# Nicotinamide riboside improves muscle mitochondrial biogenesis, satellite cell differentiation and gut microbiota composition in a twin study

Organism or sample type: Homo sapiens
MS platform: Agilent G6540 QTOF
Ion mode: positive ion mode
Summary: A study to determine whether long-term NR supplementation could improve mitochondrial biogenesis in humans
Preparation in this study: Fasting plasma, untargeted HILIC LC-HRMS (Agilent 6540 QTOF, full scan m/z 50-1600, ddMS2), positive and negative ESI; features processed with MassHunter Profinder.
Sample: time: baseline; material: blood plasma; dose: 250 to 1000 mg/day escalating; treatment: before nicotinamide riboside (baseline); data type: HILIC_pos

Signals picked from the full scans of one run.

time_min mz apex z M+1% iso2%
4.28 155.117 5.5e2 - - -
4.28 237.232 4.9e2 - - -
4.28 557.445 4.8e2 - - -
4.28 141.102 4.8e2 - - -
4.28 144.104 4.3e2 - - -
4.28 157.170 4.2e2 - - -
4.29 127.086 5.1e2 - - -
4.29 300.198 4.7e2 - - -
4.29 243.207 4.4e2 - - -
4.29 346.073 4.2e2 - - -
4.30 794.551 1.2e3 1 42 -
4.30 343.295 4.3e2 - - -
4.30 440.382 4.2e2 - - -
4.31 228.197 2.0e3 - - -
4.31 537.535 1.0e3 1 57 -
4.31 312.157 8.7e2 - - -
4.31 224.130 7.5e2 - - -
4.31 266.108 6.0e2 - - -
4.31 224.175 5.2e2 - - -
4.31 346.133 4.6e2 - - -
4.31 392.286 4.2e2 - - -
4.32 172.097 1.3e3 - - -
4.32 384.348 1.3e3 - - -
4.32 408.179 9.7e2 - - -
4.32 281.113 8.2e2 - - -
4.32 394.165 7.3e2 - - -
4.32 243.134 6.7e2 - - -
4.32 364.142 5.6e2 - - -
4.32 210.160 5.4e2 - - -
4.32 237.170 5.1e2 - - -
4.32 395.172 4.5e2 - - -
4.32 240.173 4.0e2 - - -
4.33 428.335 8.5e2 - - -
4.34 212.144 1.1e3 - - -
4.34 469.438 4.8e2 - - -
4.34 702.541 4.7e2 - - -
4.35 130.065 2.0e3 - - -
4.35 115.055 1.9e3 - - -
4.35 666.188 1.0e3 - - -
4.35 158.083 1.0e3 - - -
4.35 454.208 9.8e2 1 39 -
4.35 870.282 9.2e2 - - -
4.35 336.315 8.4e2 - - -
4.35 541.232 7.1e2 - - -
4.35 160.075 6.1e2 - - -
4.35 435.180 5.1e2 - - -
4.35 498.075 4.3e2 - - -
4.36 117.058 1.9e3 - - -
4.36 227.080 1.9e3 - - -
4.36 142.065 1.6e3 - - -
4.36 375.099 1.4e3 1 37 -
4.36 196.023 1.1e3 - - -
4.36 157.076 1.1e3 - - -
4.36 265.035 8.8e2 - - -
4.36 432.120 8.8e2 - - -
4.36 688.173 8.2e2 - - -
4.36 350.111 7.9e2 - - -
4.36 702.167 7.8e2 - - -
4.36 476.192 7.4e2 - - -
4.36 180.050 7.3e2 - - -
4.36 475.133 6.6e2 - - -
4.36 136.075 6.3e2 - - -
4.36 402.099 6.0e2 - - -
4.36 867.545 5.7e2 - - -
4.37 170.060 1.4e3 - - -
4.37 249.135 1.4e3 - - -
4.37 520.058 6.4e2 - - -
4.37 224.125 6.3e2 - - -
4.37 170.129 4.4e2 - - -
4.37 175.085 4.1e2 - - -
4.38 243.285 5.7e2 - - -
4.38 59.060 4.4e2 - - -
4.39 237.168 6.0e2 - - -
4.39 628.500 5.8e2 - - -
4.39 109.076 5.6e2 - - -
4.39 243.206 4.9e2 - - -
4.40 175.107 1.0e3 - - -
4.40 156.113 6.8e2 - - -
4.41 129.102 9.8e2 - - -
4.41 359.124 8.6e2 - - -
4.41 266.222 7.1e2 - - -
4.41 199.130 7.0e2 - - -
4.41 185.165 4.5e2 - - -
4.41 440.387 4.2e2 - - -
4.42 174.124 6.6e2 - - -
4.42 282.276 5.0e2 - - -
4.42 139.049 3.9e2 - - -
4.43 276.196 8.6e2 - - -
4.43 358.092 6.5e2 - - -
4.43 272.233 4.5e2 - - -
4.43 380.256 4.5e2 - - -
4.44 243.288 6.9e2 - - -
4.45 381.338 4.6e2 - - -
4.45 708.500 4.5e2 - - -
4.45 585.476 3.9e2 - - -
4.46 382.380 9.5e2 - - -
4.46 394.164 6.2e2 - - -
4.46 226.179 5.5e2 - - -
4.46 710.207 4.4e2 - - -
4.46 266.104 4.0e2 - - -
4.48 222.111 6.0e2 - - -
4.48 196.146 4.8e2 - - -
4.48 112.896 4.2e2 - - -
4.48 378.239 4.0e2 - - -
4.49 202.119 2.2e3 - - -
4.49 263.139 2.1e3 - - -
4.49 114.056 1.3e3 - - -
4.49 114.065 7.8e2 - - -
4.49 428.382 6.5e2 - - -
4.49 225.124 4.9e2 - - -
4.49 146.081 4.4e2 - - -
4.50 223.154 8.1e2 - - -
4.50 210.161 7.0e2 - - -
4.50 209.091 5.0e2 - - -
4.50 237.170 4.6e2 - - -
4.51 391.284 1.3e3 - - -
4.52 105.954 1.1e3 - - -
4.52 257.224 5.6e2 - - -
4.52 208.133 4.6e2 - - -
4.52 378.320 4.6e2 - - -
4.52 213.195 4.2e2 - - -
4.53 226.159 1.0e3 - - -
4.53 160.036 7.3e2 - - -
4.53 156.112 6.2e2 - - -
4.53 176.010 5.1e2 - - -
4.53 347.315 4.5e2 - - -
4.53 364.307 4.2e2 - - -
4.54 794.548 1.2e3 - - -
4.54 538.543 6.2e2 - - -
4.54 158.153 5.9e2 - - -
4.54 141.064 5.2e2 - - -
4.54 424.204 5.0e2 - - -
4.54 282.280 4.7e2 - - -
4.54 237.235 4.3e2 - - -
4.54 312.157 4.2e2 - - -
4.55 644.401 1.8e3 - - -
4.55 408.180 7.9e2 - - -
4.55 377.327 7.5e2 - - -
4.55 497.423 5.5e2 - - -
4.55 538.535 5.0e2 - - -
4.56 151.096 1.9e3 1 16 -
4.56 142.096 8.5e2 - - -
4.56 193.142 7.3e2 - - -
4.56 375.096 4.9e2 - - -
4.56 363.308 4.8e2 - - -
4.56 351.331 4.6e2 - - -
4.56 167.155 4.2e2 - - -
4.57 251.186 8.2e2 - - -
4.57 428.337 6.2e2 - - -
4.57 242.221 5.2e2 - - -
4.58 103.955 1.8e3 - - -
4.58 168.122 7.4e2 - - -
4.58 130.087 6.3e2 - - -
4.58 352.317 4.4e2 - - -
4.58 186.124 4.3e2 - - -
4.58 289.291 4.1e2 - - -
4.58 566.571 4.1e2 - - -
4.58 283.179 4.0e2 - - -
4.59 382.378 7.7e2 - - -
4.59 222.114 6.5e2 - - -
4.59 237.166 5.8e2 - - -
4.59 565.562 5.6e2 - - -
4.59 383.381 4.4e2 - - -
4.60 195.123 2.2e3 - - -
4.60 378.325 7.6e2 - - -
4.60 322.283 6.2e2 - - -
4.60 513.419 5.7e2 - - -
4.60 133.075 4.1e2 - - -
4.60 197.130 4.0e2 - - -
4.61 203.063 4.5e2 - - -
4.61 392.293 4.2e2 - - -
4.62 130.049 6.4e2 - - -
4.62 288.229 6.0e2 - - -
4.62 272.233 5.8e2 - - -
4.63 570.454 1.4e3 - - -
4.63 180.049 1.1e3 - - -
4.63 336.311 6.6e2 - - -
4.63 333.300 4.7e2 - - -
4.63 644.493 4.5e2 - - -
4.63 59.060 4.3e2 - - -
4.64 541.444 4.9e2 - - -
4.64 136.111 4.3e2 - - -
4.64 440.379 4.1e2 - - -
4.65 224.128 1.8e3 - - -
4.65 707.487 6.7e2 1 67 -
4.65 174.196 5.0e2 - - -
4.66 80.948 8.3e2 - - -
4.66 171.148 5.8e2 - - -
4.66 295.212 4.8e2 - - -
4.67 216.922 1.2e3 - - -
4.67 250.176 1.2e3 - - -
4.68 173.078 1.4e3 - - -
4.68 217.104 1.0e3 - - -
4.69 1416.725 1.1e3 - - -
4.69 355.280 9.5e2 - - -
4.70 140.068 1.7e3 - - -
4.70 839.839 9.1e2 - - -
4.70 1417.224 5.3e2 - - -
4.70 65.605 5.2e2 - - -
4.71 1111.787 9.2e2 - - -
4.71 487.358 8.3e2 - - -
4.72 304.101 1.9e3 1 21 -
4.72 668.866 4.2e2 - - -
4.73 399.307 1.1e3 - - -
4.73 1247.760 8.7e2 - - -
4.73 736.850 5.8e2 - - -
4.74 1076.790 1.5e3 - - -
4.74 1348.739 1.1e3 - - -
4.74 413.322 7.0e2 - - -
4.74 531.385 5.2e2 - - -
4.74 908.828 5.1e2 - - -
4.74 840.839 4.8e2 - - -
4.74 772.853 4.0e2 - - -
4.75 443.333 1.3e3 - - -
4.75 1280.748 1.1e3 1 33 -
4.75 159.968 9.0e2 - - -
4.75 1213.268 7.0e2 - - -
4.75 65.772 5.4e2 - - -
4.76 1552.695 1.1e3 1 37 -
4.76 1349.239 6.8e2 - - -
4.76 975.308 5.9e2 - - -
4.76 1587.188 5.3e2 - - -
4.76 54.925 4.9e2 - - -
4.76 1180.774 4.0e2 - - -
4.76 77.071 3.9e2 - - -
4.78 771.852 1.1e3 - - -
4.78 872.829 9.0e2 - - -
4.78 369.296 7.7e2 1 25 -
4.78 1145.275 6.9e2 2 88 -
4.78 1111.289 5.7e2 - - -
4.78 1553.194 5.7e2 - - -
4.78 430.160 5.0e2 - - -
4.78 55.077 3.9e2 - - -
4.79 1586.693 2.2e3 1 32 13
4.79 1144.778 1.4e3 1 44 -
4.79 940.815 1.4e3 - - -
4.79 1008.803 1.1e3 - - -
4.79 804.840 9.7e2 - - -
4.79 1281.250 7.6e2 - - -
4.79 429.316 5.9e2 - - -
4.79 1315.242 5.8e2 2 146 -
4.79 341.265 5.1e2 - - -
4.79 1077.289 5.1e2 - - -
4.79 1383.233 5.0e2 2 169 -
4.79 1451.221 4.5e2 2 164 -
4.79 261.129 4.3e2 - - -
4.80 1212.763 1.3e3 - - -
4.80 1043.297 7.5e2 - - -
4.80 1179.275 5.7e2 2 144 -
4.80 1247.256 5.2e2 - - -
4.80 1248.761 4.0e2 - - -
4.81 907.825 9.8e2 - - -
4.81 217.105 7.4e2 - - -
4.81 259.152 6.2e2 - - -
4.81 385.292 5.1e2 - - -
4.81 1009.304 4.9e2 - - -
4.81 1112.786 4.1e2 - - -
4.82 1356.724 4.5e2 - - -
4.83 273.167 6.4e2 - - -
4.83 325.272 4.3e2 - - -
4.83 499.905 4.1e2 - - -
4.84 1016.796 4.7e2 - - -
4.84 1220.753 4.5e2 - - -
4.84 1508.678 4.0e2 - - -
4.85 255.096 1.4e3 - - -
4.85 360.322 1.0e3 - - -
4.85 964.780 7.7e2 - - -
4.85 125.033 7.5e2 - - -
4.85 1168.742 6.7e2 - - -
4.85 948.805 5.7e2 - - -
4.85 559.515 5.3e2 - - -
4.85 312.363 4.5e2 - - -
4.85 1236.735 4.5e2 - - -
4.85 702.534 4.2e2 - - -
4.85 1152.776 4.0e2 - - -
4.85 311.252 4.0e2 - - -
4.86 526.431 2.2e3 - - -
4.86 608.874 1.1e3 - - -
4.86 614.481 1.1e3 1 42 -
4.86 760.819 9.9e2 - - -
4.86 1100.752 8.0e2 - - -
4.86 1032.769 7.4e2 - - -
4.86 395.356 7.2e2 - - -
4.86 1304.710 5.9e2 - - -
4.86 114.056 5.8e2 - - -
4.86 1236.719 5.6e2 - - -
4.86 644.491 5.3e2 - - -
4.86 450.320 4.6e2 - - -
4.86 1440.686 4.5e2 - - -
4.86 237.234 3.9e2 - - -
4.87 250.178 1.1e3 - - -
4.87 126.103 7.6e2 - - -
4.88 308.292 6.8e2 - - -
4.88 199.131 6.2e2 - - -
4.88 227.157 5.3e2 - - -
4.88 626.836 4.6e2 - - -
4.88 215.125 4.2e2 - - -
4.89 133.032 1.8e3 - - -
4.89 533.958 1.4e3 - - -
4.89 194.022 1.3e3 - - -
4.89 380.336 1.3e3 - - -
4.89 329.997 1.0e3 - - -
4.89 129.103 8.3e2 - - -
4.89 805.906 7.2e2 - - -
4.89 669.933 7.1e2 - - -
4.89 601.942 6.7e2 - - -
4.89 540.889 6.4e2 - - -
4.89 873.891 6.2e2 - - -
4.89 737.921 5.3e2 - - -
4.89 513.418 4.7e2 - - -
4.90 624.847 9.2e2 - - -
4.90 896.793 8.9e2 - - -
4.90 104.053 5.4e2 - - -
4.90 322.285 5.4e2 - - -
4.90 203.064 4.3e2 - - -
4.91 828.805 9.9e2 - - -
4.91 144.102 9.4e2 - - -
4.91 105.954 8.9e2 - - -
4.91 558.854 5.1e2 - - -
4.91 707.485 5.0e2 - - -
4.91 472.905 4.7e2 - - -
4.91 208.134 4.7e2 - - -
4.92 212.143 8.8e2 - - -
4.92 218.921 7.0e2 - - -
4.92 453.398 5.8e2 - - -
4.92 685.435 5.0e2 - - -
4.92 391.280 4.9e2 - - -
4.92 265.115 4.3e2 - - -
4.92 410.852 3.9e2 - - -
4.93 173.079 1.5e3 - - -
4.93 488.871 1.3e3 - - -
4.93 336.310 5.4e2 - - -
4.93 425.363 3.9e2 - - -
4.94 556.858 1.4e3 - - -
4.94 584.470 8.0e2 - - -
4.94 600.466 7.4e2 - - -
4.94 90.935 4.1e2 - - -
4.95 692.830 1.0e3 - - -
4.95 422.881 6.5e2 - - -
4.95 490.869 4.7e2 - - -
4.95 256.176 4.1e2 - - -
4.96 216.922 1.8e3 - - -
4.96 103.955 1.7e3 - - -
4.96 413.266 1.3e3 - - -
4.96 420.883 1.2e3 - - -
4.96 352.897 9.3e2 - - -
4.96 227.174 5.8e2 - - -
4.96 251.184 5.1e2 - - -
4.96 162.129 4.5e2 - - -
4.96 548.827 4.0e2 - - -
4.97 496.417 1.2e3 - - -
4.97 540.446 9.3e2 - - -
4.97 226.160 8.2e2 - - -
4.97 312.325 4.5e2 - - -
4.98 570.457 1.5e3 - - -
4.98 406.328 8.1e2 1 35 -
4.98 168.122 7.3e2 - - -
4.98 354.894 4.6e2 - - -
4.99 174.125 6.2e2 - - -
4.99 195.186 5.3e2 - - -
4.99 242.222 4.5e2 - - -
4.99 234.221 4.2e2 - - -
5.00 394.352 2.2e3 - - -
5.00 243.288 5.5e2 - - -
5.00 273.168 4.8e2 - - -
5.00 215.135 4.3e2 - - -
5.01 512.414 1.1e3 - - -
5.01 284.911 8.4e2 - - -
5.01 122.055 5.1e2 - - -
5.01 266.223 4.9e2 - - -
5.01 209.138 4.7e2 - - -
5.01 409.368 4.6e2 - - -
5.02 496.420 1.0e3 1 40 -
5.02 370.955 5.7e2 - - -
5.02 333.301 4.2e2 - - -
5.03 280.987 2.2e3 - - -
5.03 460.968 7.2e2 - - -
5.03 309.224 6.7e2 - - -
5.03 470.997 6.2e2 - - -
5.04 381.028 1.8e3 - - -
5.04 234.981 1.1e3 - - -
5.04 396.038 1.0e3 - - -
5.04 169.036 8.8e2 - - -
5.04 239.148 8.7e2 - - -
5.04 571.459 6.4e2 - - -
5.04 923.014 4.2e2 - - -
5.05 571.038 1.7e3 - - -
5.05 382.379 1.2e3 - - -
5.05 370.059 8.9e2 - - -
5.05 1163.049 8.4e2 - - -
5.05 469.392 4.3e2 - - -
5.05 728.990 4.3e2 - - -
5.05 381.336 4.0e2 - - -
5.06 104.071 1.2e3 - - -
5.06 348.974 1.1e3 - - -
5.06 270.959 1.1e3 - - -
5.06 237.170 8.7e2 - - -
5.06 527.434 8.6e2 - - -
5.06 377.326 6.9e2 - - -
5.06 143.117 6.6e2 - - -
